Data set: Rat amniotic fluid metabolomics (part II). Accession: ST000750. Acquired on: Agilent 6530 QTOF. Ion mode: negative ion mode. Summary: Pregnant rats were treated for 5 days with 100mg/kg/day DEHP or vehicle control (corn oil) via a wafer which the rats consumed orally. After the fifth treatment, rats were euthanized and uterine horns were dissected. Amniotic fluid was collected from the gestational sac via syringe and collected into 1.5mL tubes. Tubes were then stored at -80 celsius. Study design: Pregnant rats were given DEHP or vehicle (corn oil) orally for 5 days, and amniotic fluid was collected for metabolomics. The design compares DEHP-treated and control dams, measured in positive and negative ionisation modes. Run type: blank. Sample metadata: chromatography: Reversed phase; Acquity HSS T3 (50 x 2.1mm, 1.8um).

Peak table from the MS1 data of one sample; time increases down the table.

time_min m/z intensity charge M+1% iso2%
13.56 222.113 3.6e3 - - -
13.57 462.178 1.8e3 1 31 -
13.58 185.118 2.3e3 - - -
13.58 967.003 1.4e3 - - -
13.64 178.974 1.7e3 - - -
13.65 132.868 2.0e3 - - -
13.66 462.203 1.6e3 1 29 -
13.68 193.090 2.4e3 1 14 -
13.78 246.905 5.2e3 1 13 -
13.82 541.266 7.1e3 1 31 -
13.83 244.909 5.6e3 - - -
13.84 309.101 6.4e3 - - -
13.84 543.280 2.7e3 1 33 -
13.87 475.194 1.6e3 - - -
13.88 493.154 1.9e3 1 39 -
13.88 473.185 1.4e3 1 30 -
13.88 424.197 2.3e3 - - -
13.89 225.111 3.7e3 - - -
13.89 248.902 2.2e3 - - -
13.89 509.240 1.8e3 - - -
13.92 229.145 1.8e3 - - -
13.93 539.249 2.4e3 1 39 -
13.98 183.102 2.7e3 1 15 -
13.98 204.947 2.5e3 - - -
13.98 248.959 2.2e3 - - -
14.00 431.227 2.3e3 1 26 -
14.01 609.253 3.0e3 1 39 -
14.01 134.868 1.9e3 - - -
14.03 225.110 1.9e3 - - -
14.03 110.976 1.8e3 - - -
14.04 221.118 1.7e3 - - -
14.05 349.097 3.3e3 - - -
14.05 351.089 1.6e3 - - -
14.06 177.127 1.7e3 - - -
14.06 144.924 1.5e3 - - -
14.07 387.184 1.7e3 - - -
14.08 134.865 2.0e3 - - -
14.08 283.058 1.5e3 - - -
14.09 171.082 2.2e3 - - -
14.11 134.868 1.6e3 - - -
14.12 343.995 2.3e3 - - -
14.15 178.975 1.7e3 - - -
14.16 219.847 1.5e3 - - -
14.18 213.113 3.1e3 - - -
14.19 228.160 2.3e3 1 20 -
14.21 253.108 4.9e3 1 20 -
14.22 507.209 2.1e3 1 33 -
14.22 397.061 1.9e3 1 29 -
14.23 600.285 2.7e3 1 36 -
14.23 225.112 2.4e3 1 19 -
14.24 527.283 1.7e3 1 29 -
14.26 411.185 3.7e3 1 29 -
14.27 309.130 2.2e3 - - -
14.29 263.129 6.1e3 1 16 -
14.29 331.118 1.9e3 - - -
14.29 173.118 1.9e3 - - -
14.30 523.219 1.6e3 - - -
14.31 433.209 2.3e3 1 29 -
14.34 541.265 6.4e3 1 32 7
14.34 481.243 3.0e3 1 33 -
14.34 232.914 1.8e3 - - -
14.36 144.922 1.8e3 - - -
14.39 219.850 1.5e3 - - -
14.40 232.916 1.7e3 - - -
14.40 479.227 1.6e3 1 29 -
14.40 525.269 1.6e3 - - -
14.41 388.188 1.7e3 - - -
14.42 178.975 1.8e3 - - -
14.44 347.187 1.9e3 - - -
14.46 607.236 2.9e3 1 37 -
14.46 178.974 1.6e3 - - -
14.47 387.184 5.9e3 - - -
14.48 349.096 5.8e3 1 22 37
14.54 180.103 7.7e3 1 14 -
14.54 251.092 6.0e3 1 17 -
14.54 255.232 1.7e3 - - -
14.55 232.917 1.8e3 - - -
14.56 378.102 2.4e3 - - -
14.61 223.097 5.1e3 - - -
14.62 525.271 9.1e3 1 35 8
14.62 370.177 6.8e3 - - -
14.62 437.162 3.2e3 - - -
14.62 371.175 2.7e3 - - -
14.62 225.149 2.6e3 - - -
14.62 304.914 2.3e3 - - -
14.62 232.914 1.6e3 - - -
14.65 221.084 1.9e3 - - -
14.69 481.244 7.6e3 1 33 -
14.69 221.115 1.6e3 - - -
14.73 297.135 1.8e3 1 28 -
14.74 225.067 1.6e3 - - -
14.75 549.199 1.6e3 1 28 -
14.76 227.128 2.0e3 - - -
14.76 542.268 1.5e3 - - -
14.77 402.214 3.1e3 1 31 -
14.78 211.133 1.5e3 - - -
14.84 232.916 1.7e3 - - -
14.86 102.957 3.1e3 - - -
14.87 541.266 5.6e3 1 32 -
14.89 207.932 1.5e3 - - -
14.89 253.144 1.0e4 - - -
14.90 242.944 6.1e3 - - -
14.90 310.930 2.3e3 - - -
14.92 215.129 3.7e3 1 15 -
14.92 254.148 1.8e3 - - -
14.93 178.974 1.6e3 - - -
14.99 467.192 5.1e3 1 28 -
15.00 539.250 4.2e3 1 30 -
15.02 455.158 1.7e3 - - -
15.02 255.822 1.5e3 - - -
15.04 178.973 1.4e3 - - -
15.05 345.170 5.6e3 1 20 -
15.05 427.187 1.4e3 - - -
15.07 227.128 2.5e3 - - -
15.09 289.107 2.2e3 - - -
15.09 221.118 5.8e3 1 17 -
15.09 187.133 1.9e3 - - -
15.10 524.249 1.8e3 - - -
15.12 134.865 1.8e3 - - -
15.12 237.112 1.7e3 - - -
15.13 304.913 1.9e3 - - -
15.15 193.089 8.8e3 1 11 -
15.17 488.192 4.3e3 1 34 -
15.19 232.915 1.7e3 - - -
15.21 224.564 1.9e3 - - -
15.23 378.101 1.6e3 - - -
15.25 255.822 1.4e3 - - -
15.27 387.184 3.2e3 - - -
15.29 523.217 2.0e3 - - -
15.29 385.169 3.8e3 1 29 -
15.30 401.194 3.8e3 1 31 12
15.31 391.169 1.5e3 - - -
15.33 251.095 3.6e3 1 22 -
15.33 371.186 2.8e3 - - -
15.35 207.102 1.4e3 - - -
15.36 207.931 1.6e3 - - -
15.37 605.237 3.3e3 1 50 -
15.37 951.419 2.8e3 1 64 25
15.38 257.819 2.0e3 - - -
15.38 224.564 1.5e3 1 25 -
15.39 205.840 2.0e3 - - -
15.39 221.843 1.4e3 - - -
15.40 265.851 1.9e3 - - -
15.41 160.842 2.5e3 - - -
15.41 498.120 1.6e3 - - -
15.42 565.104 2.7e3 - - -
15.43 436.149 7.1e3 - - -
15.43 757.306 3.7e3 1 50 23
15.43 129.128 2.1e3 - - -
15.43 493.105 1.5e3 - - -
15.44 255.823 2.1e3 - - -
15.44 425.118 8.3e3 - - -
15.44 497.117 5.9e3 - - -
15.44 215.869 1.6e3 - - -
15.45 370.162 7.0e3 - - -
15.45 503.133 4.0e3 1 34 -
15.45 173.117 3.2e3 1 14 -
15.45 437.149 3.1e3 - - -
15.45 219.847 2.2e3 - - -
15.46 455.157 5.0e3 1 25 9
15.46 371.179 2.3e3 - - -
15.46 207.836 2.0e3 - - -
15.47 427.119 3.4e3 - - -
15.47 313.120 2.4e3 1 18 -
15.48 426.121 1.8e3 - - -
15.52 333.206 2.0e3 - - -
15.55 227.129 4.3e3 1 17 -
15.55 249.112 3.0e3 1 20 -
15.55 309.110 2.6e3 - - -
15.58 401.209 2.3e3 1 35 -
15.59 248.961 1.5e3 - - -
15.60 224.564 1.6e3 - - -
15.64 313.119 1.8e3 1 24 -
15.66 411.236 3.0e3 - - -
15.66 437.171 1.9e3 1 27 -
15.66 955.976 1.5e3 - - -
15.70 391.032 3.4e3 - - -
15.70 299.049 3.3e3 - - -
15.71 313.017 2.2e3 - - -
15.71 629.241 1.9e3 1 34 20
15.71 309.100 1.6e3 - - -
15.71 459.018 1.5e3 - - -
15.72 261.074 9.7e3 1 13 -
15.72 323.045 8.4e3 1 20 -
15.72 195.102 7.3e3 1 18 -
15.72 329.061 5.7e3 - - -
15.72 517.139 5.6e3 1 28 6
15.72 523.156 5.3e3 1 29 8
15.72 308.082 3.1e3 - - -
15.72 162.839 2.5e3 - - -
15.72 240.233 2.2e3 - - -
15.72 545.141 2.0e3 1 31 -
15.73 539.122 3.0e3 1 31 -
15.73 319.033 2.2e3 - - -
15.73 339.018 1.8e3 - - -
15.75 491.167 2.8e3 1 20 -
15.75 507.135 1.5e3 - - -
15.76 253.144 5.5e3 1 13 -
15.76 347.987 2.8e3 - - -
15.76 187.131 1.6e3 - - -
15.77 358.014 2.4e3 - - -
15.78 543.132 5.1e3 1 33 -
15.78 287.045 4.7e3 1 16 36
15.78 481.168 4.1e3 1 35 -
15.78 365.063 3.6e3 1 27 -
15.78 459.182 3.4e3 1 33 -
15.78 521.203 3.0e3 1 38 -
15.78 542.102 2.5e3 - - -
15.78 611.123 2.0e3 - - -
15.78 355.033 1.6e3 - - -
15.78 449.941 1.5e3 - - -
15.79 359.044 9.6e3 1 21 5
15.79 365.060 3.9e3 1 25 -
15.79 325.073 3.1e3 1 22 -
15.79 549.152 2.9e3 1 41 -
15.79 349.012 2.2e3 - - -
15.79 217.086 1.4e3 - - -
15.79 344.002 1.6e3 - - -
15.80 427.034 3.5e3 - - -
15.80 464.301 2.0e3 1 29 -
15.80 495.020 1.6e3 - - -
15.82 284.096 3.3e3 - - -
15.82 453.132 1.6e3 1 31 58
15.84 278.152 1.8e3 - - -
15.84 134.890 1.5e3 - - -
15.85 309.080 6.2e3 1 18 -
15.85 310.162 2.4e3 - - -
15.85 514.285 2.1e3 1 34 -
15.85 371.047 2.1e3 - - -
15.85 134.865 2.0e3 - - -
15.86 397.170 2.9e3 - - -
15.86 377.066 1.5e3 - - -
15.87 331.156 3.8e3 1 24 -
15.87 299.045 1.6e3 - - -
15.89 253.109 2.5e3 - - -
15.89 227.129 2.0e3 - - -
15.92 207.932 1.5e3 - - -
15.93 309.099 2.2e3 - - -
15.94 481.198 5.7e3 1 26 -
15.95 511.249 1.5e3 1 40 -
15.99 427.133 2.0e3 - - -
15.99 232.916 1.6e3 - - -
16.00 427.138 1.8e3 - - -
16.01 437.162 6.0e3 1 28 -
16.01 215.869 1.8e3 - - -
16.03 283.264 1.7e3 - - -
16.03 309.102 1.6e3 - - -
16.04 225.066 2.1e3 2 18 -
16.06 371.175 5.1e3 1 20 -
16.11 229.144 5.7e3 - - -
16.12 165.091 2.6e3 - - -
16.12 399.194 2.3e3 1 26 35
16.12 381.158 1.7e3 1 22 -
16.12 409.221 1.6e3 - - -
16.12 295.049 1.4e3 - - -
16.12 415.206 1.4e3 - - -
16.13 505.264 3.3e3 - - -
16.13 409.224 1.8e3 - - -
16.14 179.070 3.2e3 - - -
16.16 294.184 2.9e3 1 21 44
16.16 272.187 1.8e3 - - -
16.22 427.216 7.0e3 - - -
16.22 232.917 1.7e3 - - -
16.23 435.224 1.9e3 - - -
16.23 232.916 1.8e3 - - -
16.23 267.160 1.6e3 - - -
16.26 775.678 6.7e3 1 19 -
16.27 102.956 3.6e3 - - -
16.27 428.221 1.6e3 - - -
16.28 225.066 2.1e3 - - -
16.29 134.865 2.3e3 - - -
16.29 134.890 1.5e3 - - -
16.31 622.322 2.0e3 1 37 -
16.36 251.128 4.1e3 - - -
16.36 255.121 3.2e3 - - -
16.39 224.562 1.5e3 - - -
16.41 443.157 4.5e3 1 21 -
16.43 253.144 3.0e3 - - -
16.43 248.961 1.6e3 - - -
16.44 381.157 2.8e3 - - -
16.44 224.564 1.7e3 - - -
16.45 528.264 2.8e3 - - -
16.45 428.222 1.9e3 - - -
16.46 624.340 1.4e3 1 51 -
16.48 421.143 2.7e3 - - -
16.48 265.851 1.6e3 - - -
16.50 463.161 2.9e3 1 25 -
16.50 399.169 2.7e3 1 25 -
16.50 431.171 2.1e3 - - -
16.50 464.301 1.5e3 1 37 -
16.50 453.132 3.6e3 1 26 36
16.52 397.205 2.0e3 1 24 -
16.54 369.179 2.5e3 - - -
16.54 211.134 2.2e3 - - -
16.55 251.127 2.2e3 - - -
16.55 297.125 2.2e3 - - -
16.58 225.067 1.7e3 - - -
16.58 415.211 1.7e3 - - -
16.60 239.128 3.1e3 - - -
16.61 183.139 8.8e3 1 15 -
16.61 398.936 4.1e3 - - -
16.62 263.125 2.3e3 1 18 -
16.66 371.190 5.2e3 1 30 -
16.66 307.098 5.0e3 1 25 14
16.67 164.927 5.1e3 - - -
16.68 345.228 3.6e3 1 19 -
16.69 248.960 1.8e3 - - -
16.71 253.143 1.8e3 - - -
16.71 446.292 1.5e3 - - -
16.75 431.228 2.7e3 1 25 11
16.76 624.338 2.1e3 - - -
16.78 443.156 5.2e3 1 29 -
16.78 452.301 1.6e3 - - -
16.78 163.897 1.4e3 - - -
16.80 329.234 2.9e3 1 26 -
16.80 495.224 2.0e3 - - -
16.80 464.302 5.4e3 1 33 -
16.87 511.256 2.2e3 1 33 -
16.91 239.074 1.7e3 - - -
16.94 327.099 5.6e3 1 20 -
16.95 319.075 2.1e3 - - -
16.95 166.924 2.0e3 - - -
16.95 248.960 1.8e3 - - -
16.95 431.228 4.7e3 1 24 -
16.95 239.128 4.3e3 1 18 -
16.95 225.066 2.2e3 - - -
16.96 232.916 2.0e3 - - -
16.97 207.836 2.0e3 - - -
16.97 201.149 1.8e3 - - -
17.01 351.217 2.8e3 1 19 -
17.09 241.144 4.9e3 1 19 -
17.09 163.076 1.6e3 - - -
17.11 367.159 5.3e3 - - -
17.13 134.891 1.5e3 - - -
17.15 528.281 1.6e3 1 37 -
17.17 351.217 3.3e3 1 23 -
17.17 347.185 2.0e3 - - -
17.17 517.115 1.5e3 1 42 -
17.18 255.822 1.9e3 - - -
17.20 255.092 2.8e3 - - -
17.20 253.144 2.6e3 1 28 -
17.21 640.334 1.5e3 1 36 -
17.22 255.825 1.5e3 - - -
17.23 415.233 1.5e3 1 28 -
17.24 498.288 1.7e3 - - -
17.25 205.840 2.0e3 - - -
17.25 331.175 1.6e3 - - -
17.26 265.852 1.7e3 - - -
17.27 372.177 2.9e3 1 21 -
17.28 134.865 1.8e3 - - -
17.28 427.210 1.7e3 - - -
17.28 321.169 1.5e3 - - -
17.29 505.150 2.1e3 1 29 -
17.29 439.172 1.7e3 - - -
17.29 567.120 1.4e3 1 31 -
17.30 257.820 1.7e3 - - -
17.30 377.159 1.5e3 - - -
17.31 427.133 4.7e3 - - -
17.31 438.164 3.7e3 - - -
17.32 622.324 2.4e3 1 44 -
17.33 417.213 2.0e3 1 23 -
17.33 279.866 1.4e3 - - -
17.35 499.133 2.9e3 - - -
17.35 429.133 1.7e3 - - -
17.35 134.892 1.8e3 - - -
17.35 253.108 1.6e3 - - -
17.37 227.129 2.4e3 - - -
17.37 427.210 2.1e3 - - -
17.38 467.263 1.7e3 1 29 -
17.41 265.110 2.4e3 - - -
17.42 361.164 1.7e3 - - -
17.45 399.206 5.9e3 1 22 -
17.45 613.359 1.8e3 1 41 -
17.45 465.194 5.8e3 - - -
17.46 455.165 1.9e3 1 39 -
17.48 471.242 2.0e3 - - -
17.49 515.287 3.4e3 1 34 -
17.50 493.243 1.4e3 1 35 -
17.51 351.217 2.8e3 1 27 -
17.53 541.338 2.1e3 1 39 -
17.53 134.881 1.7e3 - - -
17.54 417.213 6.2e3 1 24 14
17.54 201.149 6.0e3 1 12 -
17.55 329.235 3.9e3 1 21 -
17.55 466.197 1.7e3 - - -
17.57 227.129 5.4e3 1 10 -
17.57 265.108 2.3e3 - - -
17.57 467.262 2.0e3 - - -
17.59 363.076 2.1e3 1 17 -
17.60 301.106 7.7e3 1 15 -
17.60 219.847 2.0e3 - - -
17.60 363.080 1.9e3 - - -
17.61 441.212 1.7e3 1 28 -
17.63 134.892 2.0e3 - - -
17.64 456.201 4.2e3 1 36 -
17.65 343.995 2.2e3 - - -
17.66 462.980 1.6e3 1 27 95
17.69 243.160 2.7e3 1 15 -
17.70 265.144 5.8e3 1 18 -
17.70 469.227 2.9e3 - - -
